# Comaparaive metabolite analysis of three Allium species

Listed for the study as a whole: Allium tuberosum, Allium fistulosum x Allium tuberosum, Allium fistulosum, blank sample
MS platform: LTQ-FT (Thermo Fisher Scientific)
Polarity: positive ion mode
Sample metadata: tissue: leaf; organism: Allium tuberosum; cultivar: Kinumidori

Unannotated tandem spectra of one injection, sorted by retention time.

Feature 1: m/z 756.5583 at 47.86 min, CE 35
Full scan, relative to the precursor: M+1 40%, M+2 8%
m/z: 500.344 430.404 478.328 496.322 728.914 643.350 575.839 336.679 518.409 545.547 583.787 606.828 658.602 442.329 615.351 710.742 594.396 419.241 573.676 387.354 697.217 734.883
rel_int: 100 44 41 34 25 20 18 17 14 12 11 11 10 8 8 7 7 5 5 4 3 3

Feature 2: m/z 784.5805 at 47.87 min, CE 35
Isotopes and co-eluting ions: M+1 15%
m/z: 643.419 738.449 503.585 642.085 502.428 644.044 519.285 390.444 504.731 520.257 712.554 370.336 761.109 556.534 500.431 721.199 587.557 766.215 444.165 522.487 432.530 726.206 575.148 389.334 740.384 539.665 399.267 476.508
rel_int: 100 38 37 30 27 23 18 18 18 18 15 13 13 13 12 11 10 10 10 9 9 8 8 8 7 7 6 6

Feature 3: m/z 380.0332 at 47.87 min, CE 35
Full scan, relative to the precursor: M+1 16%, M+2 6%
m/z: 311.870
rel_int: 100

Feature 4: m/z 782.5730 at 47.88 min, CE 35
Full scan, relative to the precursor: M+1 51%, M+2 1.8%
m/z: 520.372 502.396 503.225 431.128 723.222 488.437 722.466 257.118 477.127 337.063 706.126 582.314 599.533 670.660 319.048 610.582
rel_int: 100 41 11 11 11 9 8 7 7 6 6 5 4 4 4 4

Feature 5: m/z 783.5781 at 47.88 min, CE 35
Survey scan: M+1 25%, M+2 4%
m/z: 520.287 502.273 521.258 599.691 553.502 503.340 585.364 443.396 504.351 764.083
rel_int: 100 87 24 12 11 8 6 6 4 4

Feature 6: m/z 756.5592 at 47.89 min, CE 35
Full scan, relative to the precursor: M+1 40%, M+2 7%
m/z: 500.379 496.331 478.438 489.137 548.779 575.270 711.450 518.107 697.071 494.243 681.217 573.610 717.178 737.690 569.024 738.611 283.312 615.612 468.306 501.156 335.361 599.478 631.971 490.279 503.529 608.446 627.272 530.289
rel_int: 100 87 80 24 23 21 20 14 14 13 13 13 12 12 12 11 11 10 8 6 6 6 6 5 4 4 4 3

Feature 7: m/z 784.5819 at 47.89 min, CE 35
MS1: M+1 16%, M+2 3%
m/z: 643.410 522.219 503.398 502.341 504.313 500.108 601.532 472.124 575.321 750.385 387.457 513.996 753.408 520.618 587.628 392.795 642.744 319.375 660.646 767.963 504.917 625.748 358.053 766.719 445.406 462.334
rel_int: 100 92 80 54 45 27 25 23 19 18 18 17 16 16 15 13 12 12 10 9 8 7 7 6 6 5

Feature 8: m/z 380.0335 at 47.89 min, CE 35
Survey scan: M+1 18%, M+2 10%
m/z: 311.900
rel_int: 100

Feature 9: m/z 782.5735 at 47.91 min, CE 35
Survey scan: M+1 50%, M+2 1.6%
m/z: 502.375 520.210 446.146 443.206 722.430 764.511 599.906 598.464
rel_int: 100 41 5 5 5 4 4 3

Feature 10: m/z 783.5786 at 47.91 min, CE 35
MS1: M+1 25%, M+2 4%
m/z: 502.372 520.285 503.374 654.330 442.456 599.943 736.911 753.428 562.355 521.503 275.300
rel_int: 100 59 17 13 11 11 8 7 7 5 4

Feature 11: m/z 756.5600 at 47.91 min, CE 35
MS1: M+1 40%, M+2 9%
m/z: 500.413 478.473 496.516 727.107 615.250 711.852 424.278 733.880 545.402 573.625 712.559 645.258 633.133 738.440 519.360 728.706 441.373 726.121 400.987 733.104 737.608
rel_int: 100 69 55 42 36 19 18 18 16 14 14 12 11 9 8 8 6 6 5 3 3

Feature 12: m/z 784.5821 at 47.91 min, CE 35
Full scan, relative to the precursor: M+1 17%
m/z: 521.488 643.470 387.315 503.459 502.335 500.392 601.440 655.829 519.195 504.452 522.420 599.362 766.027 477.715 399.438 671.245 628.832 319.386 445.372 741.697 515.084 564.217 602.451 738.045 267.290 767.025
rel_int: 100 85 73 45 44 39 35 26 23 23 21 21 21 20 13 12 11 10 10 10 9 8 8 7 7 4

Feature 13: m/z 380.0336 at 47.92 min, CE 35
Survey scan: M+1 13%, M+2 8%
m/z: 311.851
rel_int: 100

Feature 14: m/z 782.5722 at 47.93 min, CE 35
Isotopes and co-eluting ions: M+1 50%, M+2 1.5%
m/z: 502.325 520.252 553.995 764.429 666.508 446.209 507.392
rel_int: 100 50 26 18 5 4 4

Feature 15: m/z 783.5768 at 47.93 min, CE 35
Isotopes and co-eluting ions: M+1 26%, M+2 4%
m/z: 502.554 520.402 599.789 643.617 503.592 655.551 478.309 765.504 600.665 642.525 565.548 707.550 641.736 395.138 327.212 341.125
rel_int: 100 65 24 22 15 15 12 11 9 8 7 6 6 5 5 3

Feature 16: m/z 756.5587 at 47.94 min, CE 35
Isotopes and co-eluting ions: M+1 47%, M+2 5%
m/z: 496.421 500.357 571.406 575.296 605.756 729.487 478.497 738.474 716.283 504.054 606.799 518.283 263.143 727.905 502.370 589.255 399.119 706.425 336.673 733.959 557.458 711.558 428.959 283.260 650.101 521.061 573.528 615.211
rel_int: 100 97 61 58 47 45 41 39 33 26 26 24 24 23 20 19 17 16 13 12 9 8 8 8 8 6 6 6

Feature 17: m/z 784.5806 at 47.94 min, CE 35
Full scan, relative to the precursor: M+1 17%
m/z: 643.301 503.097 643.949 504.664 521.232 519.406 522.332 684.941 543.466 655.887 447.192 744.168 635.504 671.742 385.426 582.473 282.042 408.107 756.690 546.628 500.447 562.250 502.418 575.090 558.485 503.771 501.490 492.524
rel_int: 100 35 29 25 22 20 17 15 13 12 12 9 9 9 9 8 7 7 7 6 6 5 5 5 4 4 4 4

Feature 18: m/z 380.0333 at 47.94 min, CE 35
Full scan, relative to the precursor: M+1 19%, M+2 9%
m/z: 311.922
rel_int: 100

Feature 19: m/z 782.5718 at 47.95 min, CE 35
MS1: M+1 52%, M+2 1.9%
m/z: 502.389 520.313 501.696 465.138 727.587 764.400 503.385 258.233
rel_int: 100 50 18 18 12 6 6 6

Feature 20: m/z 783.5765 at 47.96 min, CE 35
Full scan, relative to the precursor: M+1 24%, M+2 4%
m/z: 502.323 520.413 521.333 599.316 413.308 685.110 641.400 600.207 313.318 504.566 707.830
rel_int: 100 79 43 29 13 11 11 6 6 4 4

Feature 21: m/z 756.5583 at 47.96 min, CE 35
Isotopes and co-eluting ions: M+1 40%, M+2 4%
m/z: 500.384 496.431 478.359 698.447 553.370 385.361 263.311 575.691 710.314 573.606 519.291 631.115 737.312 488.207 518.027 679.400 358.374 594.078 525.428 706.288 378.212 551.443 427.116 419.450 712.394
rel_int: 100 52 36 23 21 18 16 15 15 14 13 12 11 11 10 9 9 8 7 7 5 5 5 5 5

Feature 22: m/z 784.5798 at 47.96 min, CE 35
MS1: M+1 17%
m/z: 643.500 387.340 766.416 522.503 502.719 527.093 550.060 521.235 472.118 574.422 519.185 340.150 520.323 768.551 671.673 735.283 742.398 622.774 319.336 485.372 716.807 399.490 573.789 589.473 630.563
rel_int: 100 91 52 37 21 16 16 16 15 15 13 13 11 10 10 10 10 9 9 9 8 7 7 4 4

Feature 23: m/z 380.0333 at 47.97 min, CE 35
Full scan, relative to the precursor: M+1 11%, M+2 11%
m/z: 311.947
rel_int: 100

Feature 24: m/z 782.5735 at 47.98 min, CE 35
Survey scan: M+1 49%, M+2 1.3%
m/z: 502.364 520.186 477.299 737.488 722.693 478.168 500.712 344.677 443.454
rel_int: 100 68 10 9 8 6 6 4 4

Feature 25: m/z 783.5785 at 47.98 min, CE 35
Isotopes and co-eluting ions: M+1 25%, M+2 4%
m/z: 502.442 520.265 503.726 714.600 567.953
rel_int: 100 34 19 11 7

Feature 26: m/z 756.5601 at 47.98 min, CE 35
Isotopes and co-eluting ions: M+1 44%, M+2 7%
m/z: 496.291 478.392 500.269 711.074 561.732 738.578 615.534 730.324 502.317 477.325 517.918 734.233 740.190 728.164
rel_int: 100 69 47 31 17 10 7 6 4 4 3 3 3 3

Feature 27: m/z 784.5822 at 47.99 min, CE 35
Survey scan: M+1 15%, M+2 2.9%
m/z: 643.415 503.316 504.344 521.245 502.441 589.635 500.723 600.386 507.482 520.122 693.958 522.409 319.034 741.435 601.514 595.284 544.519 533.412 694.581 740.526 766.369 277.241 461.951 587.544 725.714 573.714 387.218 254.263
rel_int: 100 54 47 40 27 20 19 16 15 13 13 13 11 11 10 9 8 7 7 7 6 6 6 5 5 4 4 3

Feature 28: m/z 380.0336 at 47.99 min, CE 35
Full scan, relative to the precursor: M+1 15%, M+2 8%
m/z: 311.894
rel_int: 100

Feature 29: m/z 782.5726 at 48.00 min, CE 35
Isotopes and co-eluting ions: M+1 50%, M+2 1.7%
m/z: 502.287 520.371 526.507 694.690 354.318 617.230 684.483 723.709
rel_int: 100 91 8 5 5 4 3 3

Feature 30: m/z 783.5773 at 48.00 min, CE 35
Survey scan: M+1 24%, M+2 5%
m/z: 502.359 520.343 503.323 521.593 721.499 723.631 408.392 597.459 765.551 664.261 501.387 271.297 750.927 465.554 575.536
rel_int: 100 73 47 19 14 13 11 10 10 8 8 6 6 4 3

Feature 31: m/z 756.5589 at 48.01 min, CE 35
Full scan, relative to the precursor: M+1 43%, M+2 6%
m/z: 500.445 606.873 576.195 573.730 496.379 628.434 545.626 501.399 527.540 593.658 422.484 444.040 725.495 681.401 687.528 709.977 626.622
rel_int: 100 22 21 18 17 11 10 9 9 7 7 7 6 5 5 4 4

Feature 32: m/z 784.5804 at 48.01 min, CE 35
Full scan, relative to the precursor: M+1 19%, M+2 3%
m/z: 643.382 387.420 504.368 521.526 502.469 503.443 478.284 656.487 522.184 695.405 637.249 409.975 520.399 741.524 518.950 379.421 574.476 724.798 599.198 767.102 354.192 766.307 625.668
rel_int: 100 33 25 20 19 16 16 13 12 10 9 8 8 8 7 6 5 5 5 4 4 4 3

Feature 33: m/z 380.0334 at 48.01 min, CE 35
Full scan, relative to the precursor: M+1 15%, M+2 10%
m/z: 311.863
rel_int: 100

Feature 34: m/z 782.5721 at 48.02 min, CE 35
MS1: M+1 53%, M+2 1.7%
m/z: 502.301 520.329 723.618 722.584 393.243 466.391 486.238 337.235 503.482 484.437 766.837
rel_int: 100 57 28 17 10 10 8 5 5 4 4

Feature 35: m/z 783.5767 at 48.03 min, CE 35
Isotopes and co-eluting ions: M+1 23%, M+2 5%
m/z: 502.418 520.314 521.401 503.310 500.654 620.426 599.391 636.103 305.097 765.983 456.206
rel_int: 100 77 42 30 30 14 12 11 4 4 4

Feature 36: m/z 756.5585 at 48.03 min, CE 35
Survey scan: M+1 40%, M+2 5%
m/z: 500.494 478.405 251.154 553.885 496.419 575.411 518.399 406.138 616.600 502.483 738.521 333.249 707.494 606.854 527.170 709.448 506.668 522.907 615.644
rel_int: 100 64 32 32 23 23 23 22 18 18 17 15 12 11 10 9 9 5 5

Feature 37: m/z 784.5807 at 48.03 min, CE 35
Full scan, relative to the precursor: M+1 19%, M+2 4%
m/z: 643.521 503.564 502.527 319.252 374.461 520.529 389.444 655.817 387.348 521.307 761.397 504.880 522.510 435.082 575.418 720.301 358.849 275.061 475.560 433.225
rel_int: 100 77 75 44 39 35 34 34 31 26 15 14 14 13 13 11 11 8 7 6

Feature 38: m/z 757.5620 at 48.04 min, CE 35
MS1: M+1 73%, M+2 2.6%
m/z: 500.361 496.405 478.501 441.398 554.728 741.032 531.297 557.650 505.425 497.265 255.027 503.783 645.527 617.643 469.388 354.239 501.284 459.337 721.084 456.298 502.260 414.791 564.537 473.404 576.756 453.316 585.388 538.234
rel_int: 100 60 34 20 18 16 15 13 12 12 12 11 11 9 9 8 8 7 6 6 6 5 5 4 4 4 4 4

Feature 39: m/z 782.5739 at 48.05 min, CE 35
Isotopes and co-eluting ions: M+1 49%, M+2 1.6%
m/z: 502.376 520.442 764.718 443.361
rel_int: 100 25 7 4

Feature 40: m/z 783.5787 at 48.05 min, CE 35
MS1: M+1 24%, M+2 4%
m/z: 520.263 502.340 503.385 599.527 521.134 443.212 339.251 754.541 338.000 487.368
rel_int: 100 98 32 22 19 14 9 6 5 5

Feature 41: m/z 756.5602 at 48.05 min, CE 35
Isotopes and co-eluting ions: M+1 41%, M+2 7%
m/z: 500.186 496.265 671.566 501.241 573.595 696.683 478.544 723.394 740.532 504.917 615.278 707.553 502.560 526.253 422.097 557.664 575.586 518.238 700.194
rel_int: 100 49 34 30 22 22 16 15 15 14 10 10 9 8 7 7 5 5 5

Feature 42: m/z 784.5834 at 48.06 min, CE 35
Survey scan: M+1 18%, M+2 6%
m/z: 502.395 643.634 503.175 643.002 521.118 500.547 387.419 655.445 601.401 522.323 452.393 562.086 498.739 720.220 766.650 633.750 504.347 634.543 738.042 672.548 406.247 520.321 277.207 419.510
rel_int: 100 86 45 44 34 30 30 25 18 17 17 15 15 12 12 12 11 11 10 10 9 5 4 3

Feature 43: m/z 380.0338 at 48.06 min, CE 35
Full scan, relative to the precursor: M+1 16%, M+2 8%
m/z: 311.901
rel_int: 100

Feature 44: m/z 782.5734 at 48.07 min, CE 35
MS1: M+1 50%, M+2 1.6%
m/z: 520.359 502.331 287.350 638.552 599.329 482.886 623.511 314.356 710.121 478.794 395.957 641.746 500.209 721.281 284.129
rel_int: 100 92 34 18 18 16 16 11 10 9 5 5 5 5 4

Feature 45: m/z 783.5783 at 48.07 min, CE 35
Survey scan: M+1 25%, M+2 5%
m/z: 502.381 520.338 503.601 765.518 521.477 667.013 447.308 600.908
rel_int: 100 28 17 8 6 6 4 3

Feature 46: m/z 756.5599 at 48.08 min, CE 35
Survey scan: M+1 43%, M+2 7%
m/z: 478.464 500.162 496.288 741.539 605.750 711.162 573.513 712.334 715.978 600.345 715.325 644.672 584.660 737.628 571.591 519.898 738.498 479.545 317.282 643.799 464.512
rel_int: 100 83 40 37 29 27 22 22 21 20 18 13 13 12 10 8 7 6 6 5 4

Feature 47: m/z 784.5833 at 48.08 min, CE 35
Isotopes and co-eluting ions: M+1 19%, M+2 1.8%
m/z: 643.414 521.431 502.314 387.397 522.279 504.383 654.591 645.337 416.042 655.982 478.328 500.352 503.329 445.245 333.257 562.199 636.071 369.440 741.284 748.255 289.267
rel_int: 100 41 38 31 24 21 20 20 15 15 13 11 9 8 7 7 7 6 5 5 4

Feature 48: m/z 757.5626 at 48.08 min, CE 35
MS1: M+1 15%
m/z: 500.348 496.452 478.510 741.371 736.345 607.292 737.526 739.097 497.290 224.999 573.470 594.466 711.979 575.769 442.468 467.505 518.256 615.522 501.510 647.721 713.687
rel_int: 100 60 47 20 15 13 10 8 8 7 7 6 5 5 4 4 4 3 3 3 3

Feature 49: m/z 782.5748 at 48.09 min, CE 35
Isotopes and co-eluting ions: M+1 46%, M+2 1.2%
m/z: 502.521 520.304 668.338 752.645 722.507 543.978
rel_int: 100 63 16 13 13 9

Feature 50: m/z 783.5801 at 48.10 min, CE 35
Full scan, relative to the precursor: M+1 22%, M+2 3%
m/z: 502.351 520.396 503.216 746.775 751.443 503.821 599.448 637.473 643.414 499.604 471.968 337.232
rel_int: 100 88 14 10 8 8 8 7 7 4 3 3

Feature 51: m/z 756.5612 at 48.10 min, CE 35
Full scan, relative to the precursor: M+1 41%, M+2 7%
m/z: 500.460 496.386 615.293 561.325 476.321 549.047 573.443 330.018 720.677 454.900 738.752 422.266 583.783 689.074 658.554 724.928 681.709
rel_int: 100 76 31 19 18 17 16 13 13 12 12 10 9 9 7 5 3
